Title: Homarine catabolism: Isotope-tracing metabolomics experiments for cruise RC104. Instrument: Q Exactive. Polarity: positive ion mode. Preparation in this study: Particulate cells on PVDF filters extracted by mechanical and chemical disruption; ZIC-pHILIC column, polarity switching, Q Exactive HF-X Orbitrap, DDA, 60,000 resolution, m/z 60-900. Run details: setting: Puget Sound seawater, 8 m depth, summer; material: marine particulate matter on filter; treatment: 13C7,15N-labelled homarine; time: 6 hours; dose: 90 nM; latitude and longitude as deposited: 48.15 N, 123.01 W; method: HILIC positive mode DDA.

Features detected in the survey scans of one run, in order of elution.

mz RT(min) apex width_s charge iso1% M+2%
90.111 19.57 6.2e3 24 - - -
268.977 19.59 7.0e3 21 - - -
218.974 19.59 6.6e3 22 - - -
198.009 19.64 2.4e4 28 - - -
241.961 19.64 7.7e3 42 - - -
156.982 19.68 1.6e4 10 - - -
89.060 19.68 9.7e3 61 - - -
252.144 19.68 7.9e3 17 - - -
263.960 19.68 6.1e3 11 - - -
228.069 19.71 5.1e4 339 1 12 -
405.883 19.71 1.0e4 131 - - -
179.064 19.71 8.5e3 52 - - -
101.079 19.71 6.9e3 21 - - -
187.126 19.71 6.4e3 51 - - -
77.039 19.73 1.2e4 45 - - -
214.939 19.73 8.1e3 86 - - -
302.868 19.73 7.5e3 7 - - -
156.945 19.73 6.4e3 15 - - -
172.116 19.75 9.5e3 26 - - -
320.109 19.75 7.2e3 33 - - -
436.341 19.78 9.4e3 353 - - -
246.932 19.78 7.4e3 22 - - -
167.013 19.78 6.4e3 10 - - -
165.030 19.78 6.3e3 31 - - -
198.009 19.80 2.4e4 32 - - -
375.116 19.80 8.6e3 37 - - -
263.910 19.80 6.2e3 32 - - -
302.925 19.83 1.0e4 280 - - -
317.078 19.83 8.8e3 171 - - -
319.936 19.83 8.4e3 106 - - -
99.041 19.83 6.4e3 16 - - -
260.001 19.85 7.4e3 39 - - -
153.958 19.87 8.0e3 46 - - -
142.996 19.87 7.9e3 45 - - -
273.939 19.87 7.3e3 20 - - -
124.097 19.89 8.0e3 39 - - -
274.274 19.89 6.7e3 50 - - -
73.078 19.89 6.5e3 17 - - -
145.934 19.89 6.3e3 7 - - -
202.918 19.92 1.5e4 245 - - -
213.281 19.92 7.8e3 25 - - -
163.075 19.92 7.5e3 62 - - -
238.951 19.92 7.2e3 9 - - -
100.051 19.92 6.5e3 24 - - -
218.949 19.92 6.3e3 32 - - -
184.029 19.94 7.5e3 31 - - -
94.546 19.96 3.9e4 62 - - -
221.023 19.96 3.4e4 447 - - -
137.980 19.99 1.4e4 132 - - -
268.893 19.99 9.8e3 180 - - -
255.953 19.99 9.0e3 39 - - -
117.066 19.99 8.5e3 31 - - -
159.061 19.99 6.9e3 14 - - -
120.033 19.99 6.7e3 25 - - -
88.089 20.01 7.8e3 16 - - -
304.987 20.01 6.6e3 46 - - -
245.935 20.01 6.3e3 13 - - -
178.122 20.01 6.1e3 17 - - -
285.200 20.04 8.0e3 35 - - -
222.917 20.04 7.7e3 88 - - -
112.087 20.04 7.0e3 38 - - -
390.939 20.06 1.2e4 221 - - -
126.066 20.06 6.7e3 11 - - -
243.206 20.08 8.9e3 120 - - -
201.001 20.08 7.7e3 23 - - -
197.972 20.11 1.4e4 331 - - -
187.945 20.11 1.1e4 260 - - -
129.102 20.11 7.5e3 25 - - -
349.913 20.11 6.5e3 27 - - -
165.064 20.13 1.9e4 69 - - -
263.960 20.13 7.9e3 109 - - -
140.067 20.15 7.6e3 71 - - -
88.089 20.18 6.4e3 8 - - -
94.546 20.20 3.6e4 41 - - -
196.975 20.20 1.2e4 84 - - -
276.886 20.20 7.8e3 24 - - -
156.982 20.22 1.6e4 53 - - -
239.976 20.25 7.1e3 32 - - -
109.101 20.25 6.7e3 8 - - -
211.108 20.27 8.3e3 84 - - -
123.010 20.27 7.7e3 19 - - -
278.910 20.29 6.2e3 28 - - -
101.108 20.32 8.1e3 52 - - -
224.987 20.32 7.4e3 29 - - -
104.908 20.32 7.2e3 55 - - -
116.126 20.34 2.8e4 762 - - -
187.126 20.34 7.2e3 14 - - -
218.955 20.36 8.9e3 143 - - -
182.034 20.36 6.7e3 25 - - -
241.961 20.38 7.5e3 18 - - -
90.055 20.38 7.4e3 16 - - -
73.078 20.38 6.5e3 11 - - -
323.934 20.38 6.4e3 25 - - -
318.902 20.41 9.1e3 184 - - -
226.159 20.41 7.3e3 24 - - -
165.064 20.45 1.6e4 21 - - -
437.996 20.45 8.2e3 35 - - -
433.895 20.45 6.5e3 10 - - -
102.066 20.48 6.5e3 76 - - -
94.546 20.50 4.7e4 21 - - -
194.940 20.50 1.2e4 28 - - -
326.883 20.50 8.4e3 63 - - -
414.980 20.50 7.7e3 51 - - -
246.932 20.50 7.2e3 31 - - -
138.027 20.50 6.3e3 17 - - -
273.939 20.50 6.2e3 34 - - -
125.082 20.53 6.3e3 103 - - -
450.907 20.55 7.8e3 38 - - -
128.107 20.55 7.1e3 11 - - -
223.945 20.55 6.4e3 24 - - -
165.030 20.57 7.1e3 28 - - -
271.008 20.57 7.1e3 17 - - -
184.037 20.57 6.4e3 32 - - -
268.977 20.57 6.2e3 38 - - -
111.541 20.60 7.6e3 8 - - -
222.112 20.60 7.1e3 17 - - -
109.101 20.60 6.6e3 30 - - -
123.055 20.62 7.0e3 21 - - -
361.893 20.62 6.3e3 20 - - -
99.971 20.64 6.8e3 40 - - -
136.946 20.67 9.8e3 253 - - -
406.917 20.69 1.3e4 75 - - -
101.079 20.69 6.7e3 30 - - -
290.268 20.71 6.8e3 20 - - -
301.952 20.71 6.2e3 56 - - -
496.917 20.74 8.2e3 147 - - -
259.963 20.76 7.5e3 96 - - -
183.078 20.76 7.2e3 10 - - -
243.206 20.76 7.0e3 39 - - -
264.909 20.76 6.5e3 23 - - -
168.946 20.76 6.5e3 16 - - -
120.033 20.76 6.3e3 13 - - -
118.123 20.79 9.0e3 139 - - -
73.078 20.79 7.5e3 24 - - -
299.943 20.79 6.4e3 28 - - -
304.987 20.81 8.6e3 6 - - -
453.844 20.81 6.5e3 17 - - -
319.936 20.81 6.3e3 7 - - -
198.009 20.83 2.3e4 107 - - -
219.983 20.83 1.2e4 63 - - -
88.089 20.83 9.4e3 31 - - -
263.910 20.83 7.3e3 10 - - -
223.050 20.83 7.2e3 18 - - -
174.947 20.83 6.7e3 55 - - -
237.954 20.83 6.4e3 14 - - -
102.055 20.83 6.2e3 24 - - -
165.064 20.86 1.5e4 14 - - -
94.546 20.88 4.0e4 50 - - -
196.975 20.88 1.1e4 14 - - -
375.116 20.88 7.4e3 37 - - -
129.102 20.92 8.7e3 10 - - -
138.102 20.92 7.2e3 27 - - -
160.012 20.92 6.5e3 13 - - -
188.941 20.95 1.1e4 210 - - -
392.287 20.95 1.0e4 121 - - -
218.949 20.95 8.1e3 17 - - -
196.975 20.97 1.1e4 10 - - -
208.191 20.97 6.3e3 38 - - -
142.004 21.02 1.1e4 30 - - -
221.920 21.02 6.9e3 51 - - -
273.964 21.02 6.8e3 33 - - -
224.987 21.02 6.8e3 35 - - -
214.902 21.04 7.0e3 40 - - -
320.109 21.04 6.3e3 11 - - -
203.006 21.07 7.2e3 10 - - -
197.128 21.07 7.1e3 20 - - -
158.986 21.07 7.0e3 45 - - -
229.199 21.09 7.6e3 98 - - -
302.868 21.09 7.0e3 23 - - -
223.945 21.09 6.4e3 24 - - -
170.096 21.12 7.5e3 28 - - -
88.089 21.12 6.9e3 11 - - -
174.947 21.12 6.8e3 16 - - -
232.116 21.12 6.2e3 19 - - -
234.185 21.14 8.2e3 101 - - -
324.216 21.14 7.7e3 105 - - -
414.980 21.14 7.2e3 20 - - -
436.341 21.14 6.7e3 27 - - -
285.200 21.14 6.6e3 14 - - -
196.975 21.16 1.1e4 11 - - -
157.133 21.16 7.6e3 13 - - -
142.004 21.21 8.1e3 11 - - -
159.061 21.21 7.1e3 38 - - -
88.089 21.21 6.9e3 10 - - -
163.029 21.21 6.9e3 18 - - -
243.206 21.21 6.1e3 6 - - -
120.033 21.23 7.7e3 34 - - -
229.072 21.23 7.1e3 86 - - -
281.970 21.23 7.0e3 21 - - -
184.075 21.23 6.8e3 7 - - -
165.030 21.23 6.7e3 27 - - -
200.005 21.26 6.2e3 9 - - -
87.056 21.28 7.8e3 90 - - -
276.886 21.28 7.6e3 59 - - -
98.984 21.28 7.5e3 64 - - -
160.003 21.28 6.3e3 9 - - -
290.268 21.31 7.3e3 14 - - -
368.957 21.31 6.1e3 7 - - -
238.950 21.33 8.0e3 26 - - -
218.955 21.33 6.8e3 14 - - -
116.082 21.38 7.5e3 21 - - -
184.181 21.38 7.4e3 17 - - -
259.962 21.38 6.9e3 23 - - -
208.169 21.38 6.2e3 17 - - -
178.903 21.40 9.8e3 45 - - -
144.052 21.40 8.4e3 137 - - -
226.053 21.40 7.7e3 44 - - -
158.986 21.40 7.5e3 67 - - -
172.116 21.40 6.9e3 22 - - -
268.154 21.40 6.5e3 9 - - -
181.939 21.43 9.1e3 47 - - -
263.943 21.43 7.3e3 7 - - -
226.180 21.43 7.0e3 17 - - -
193.133 21.43 6.4e3 21 - - -
245.968 21.45 7.2e3 11 - - -
207.073 21.47 8.7e3 91 - - -
223.050 21.47 8.0e3 49 - - -
141.113 21.47 6.7e3 14 - - -
362.927 21.49 1.5e4 279 - - -
512.894 21.49 6.7e3 18 - - -
217.007 21.51 9.1e3 198 - - -
339.344 21.51 7.8e3 19 - - -
268.977 21.54 7.7e3 9 - - -
94.546 21.56 4.1e4 18 - - -
255.953 21.56 1.0e4 121 - - -
214.939 21.56 8.2e3 6 - - -
151.131 21.56 8.0e3 20 - - -
221.017 21.56 7.4e3 61 - - -
109.101 21.56 7.2e3 89 - - -
128.107 21.56 7.0e3 18 - - -
271.008 21.56 7.0e3 31 - - -
202.997 21.56 6.9e3 53 - - -
114.105 21.59 1.3e4 184 - - -
150.027 21.61 7.0e3 135 - - -
216.096 21.65 3.3e4 200 - - -
165.064 21.65 2.1e4 51 - - -
375.116 21.65 8.3e3 27 - - -
320.109 21.65 7.3e3 18 - - -
186.961 21.65 7.1e3 20 - - -
234.115 21.65 7.0e3 18 - - -
187.126 21.65 6.5e3 14 - - -
216.093 21.68 2.0e4 181 - - -
125.082 21.68 8.2e3 65 - - -
304.987 21.68 6.8e3 24 - - -
163.029 21.68 6.6e3 13 - - -
163.075 21.70 8.2e3 54 - - -
83.536 21.70 7.7e3 27 - - -
156.982 21.73 1.8e4 9 - - -
218.955 21.73 1.0e4 57 - - -
158.154 21.73 9.8e3 330 - - -
260.908 21.73 7.1e3 22 - - -
181.163 21.75 8.1e3 217 - - -
239.976 21.75 7.1e3 23 - - -
156.945 21.75 7.0e3 40 - - -
180.997 21.75 6.5e3 16 - - -
110.060 21.75 6.3e3 34 - - -
78.956 21.77 1.0e4 91 - - -
214.902 21.77 8.7e3 28 - - -
326.883 21.77 7.8e3 50 - - -
120.033 21.77 6.6e3 46 - - -
195.088 21.80 1.0e4 137 - - -
236.893 21.80 9.3e3 350 - - -
259.963 21.80 9.1e3 91 - - -
213.281 21.80 9.0e3 40 - - -
142.123 21.80 8.5e3 123 - - -
245.968 21.80 7.9e3 7 - - -
211.107 21.80 7.7e3 19 - - -
101.108 21.80 7.6e3 25 - - -
145.934 21.80 7.4e3 24 - - -
140.126 21.80 6.1e3 14 - - -
226.936 21.82 1.7e4 270 - - -
244.190 21.82 7.2e3 22 - - -
203.006 21.82 6.8e3 10 - - -
214.936 21.82 6.5e3 47 - - -
228.105 21.82 6.3e3 21 - - -
245.935 21.85 6.9e3 8 - - -
303.959 21.87 1.2e4 183 - - -
184.075 21.87 7.1e3 44 - - -
98.984 21.87 6.7e3 39 - - -
112.087 21.87 6.7e3 37 - - -
238.942 21.87 6.2e3 14 - - -
156.982 21.89 1.5e4 17 - - -
124.097 21.89 8.0e3 54 - - -
102.055 21.89 7.0e3 81 - - -
268.977 21.89 6.8e3 23 - - -
144.927 21.92 2.2e4 375 - - -
256.263 21.92 6.7e3 30 - - -
137.050 21.92 6.5e3 23 - - -
94.546 21.94 4.2e4 23 - - -
179.064 21.94 7.7e3 57 - - -
119.036 21.94 7.0e3 30 - - -
140.067 21.97 1.1e4 81 - - -
101.079 21.97 7.5e3 10 - - -
226.180 21.97 7.2e3 60 - - -
319.936 21.97 6.7e3 90 - - -
221.920 21.97 6.4e3 35 - - -
232.116 21.99 7.2e3 22 - - -
290.268 21.99 7.0e3 42 - - -
215.145 21.99 6.5e3 19 - - -
159.061 22.01 6.4e3 17 - - -
102.536 22.04 8.0e3 17 - - -
226.159 22.06 7.4e3 28 - - -
105.074 22.06 7.1e3 20 - - -
237.954 22.06 6.9e3 26 - - -
125.082 22.06 6.8e3 56 - - -
409.880 22.09 6.8e3 20 - - -
450.906 22.09 6.6e3 15 - - -
414.980 22.11 7.0e3 26 - - -
193.133 22.11 6.7e3 14 - - -
200.005 22.11 6.1e3 17 - - -
187.126 22.13 8.6e3 17 - - -
180.003 22.13 7.4e3 22 - - -
199.169 22.16 9.3e3 192 - - -
234.133 22.16 6.2e3 13 - - -
238.950 22.18 6.5e3 22 - - -
224.987 22.21 9.3e3 46 - - -
183.078 22.21 6.2e3 24 - - -
368.957 22.21 6.1e3 13 - - -
221.017 22.23 7.8e3 16 - - -
264.933 22.23 6.5e3 19 - - -
165.064 22.25 1.8e4 40 - - -
255.962 22.25 1.2e4 30 - - -
94.546 22.28 4.0e4 20 - - -
196.975 22.28 9.4e3 14 - - -
109.076 22.28 9.1e3 163 - - -
276.886 22.30 9.5e3 47 - - -
268.893 22.30 7.8e3 39 - - -
271.008 22.30 7.4e3 14 - - -
140.067 22.30 7.4e3 21 - - -
90.055 22.30 6.5e3 20 - - -
99.092 22.33 8.0e3 17 - - -
116.082 22.33 6.4e3 33 - - -
144.102 22.33 6.1e3 13 - - -
161.107 22.35 8.0e3 46 - - -
73.078 22.35 7.2e3 77 - - -
99.100 22.35 7.0e3 14 - - -
318.112 22.40 6.0e4 69 - - -
96.045 22.40 1.9e4 18 - - -
186.185 22.40 1.6e4 23 - - -
112.051 22.40 1.2e4 77 - - -
142.048 22.40 8.9e3 206 - - -
320.109 22.40 8.7e3 59 - - -
88.022 22.40 7.8e3 23 - - -
198.185 22.42 6.0e4 26 - - -
127.073 22.42 3.2e4 483 - - -
164.136 22.42 2.3e4 14 - - -
334.089 22.42 2.2e4 72 - - -
77.039 22.42 2.0e4 7 - - -
199.180 22.42 1.8e4 29 - - -
172.152 22.42 1.6e4 26 - - -
142.004 22.42 1.4e4 27 - - -
317.078 22.42 1.2e4 25 - - -
313.143 22.42 9.6e3 55 - - -
239.976 22.42 8.0e3 11 - - -
101.079 22.42 6.7e3 25 - - -
281.970 22.42 6.6e3 69 - - -
245.968 22.42 6.4e3 37 - - -
223.096 22.44 1.7e4 380 - - -
222.917 22.44 1.2e4 32 - - -
123.055 22.44 1.1e4 32 - - -
187.126 22.44 9.4e3 26 - - -
150.027 22.44 8.0e3 41 - - -
256.987 22.44 7.3e3 7 - - -
95.546 22.44 7.1e3 12 - - -
85.051 22.44 6.9e3 7 - - -
285.200 22.44 6.4e3 16 - - -
139.050 22.44 6.4e3 10 - - -
436.342 22.47 1.1e4 50 - - -
225.984 22.47 9.6e3 121 - - -
193.133 22.47 8.0e3 23 - - -
201.001 22.47 7.2e3 11 - - -
226.053 22.47 7.0e3 11 - - -
211.107 22.47 7.0e3 15 - - -
165.064 22.49 1.7e4 10 - - -
345.915 22.49 1.7e4 65 - - -
196.975 22.49 1.0e4 8 - - -
181.163 22.49 8.2e3 14 - - -
327.917 22.49 7.8e3 113 - - -
437.996 22.49 7.4e3 70 - - -
233.122 22.49 7.1e3 12 - - -
138.027 22.49 7.1e3 33 - - -
146.081 22.49 6.8e3 11 - - -
235.966 22.49 6.3e3 17 - - -
216.095 22.51 3.7e4 65 - - -
129.102 22.51 8.4e3 26 - - -
375.116 22.51 8.1e3 41 - - -
278.910 22.51 7.2e3 14 - - -
152.128 22.51 6.9e3 10 - - -
218.949 22.51 6.8e3 11 - - -
140.143 22.53 7.3e3 15 - - -
127.087 22.56 1.6e4 157 - - -
228.232 22.56 1.5e4 26 - - -
199.188 22.56 1.0e4 22 - - -
151.131 22.56 6.6e3 23 - - -
163.075 22.58 8.0e3 52 - - -
512.894 22.61 8.3e3 15 - - -
142.123 22.61 7.6e3 21 - - -
333.055 22.61 6.6e3 22 - - -
96.056 22.61 6.5e3 24 - - -
256.263 22.61 6.4e3 12 - - -
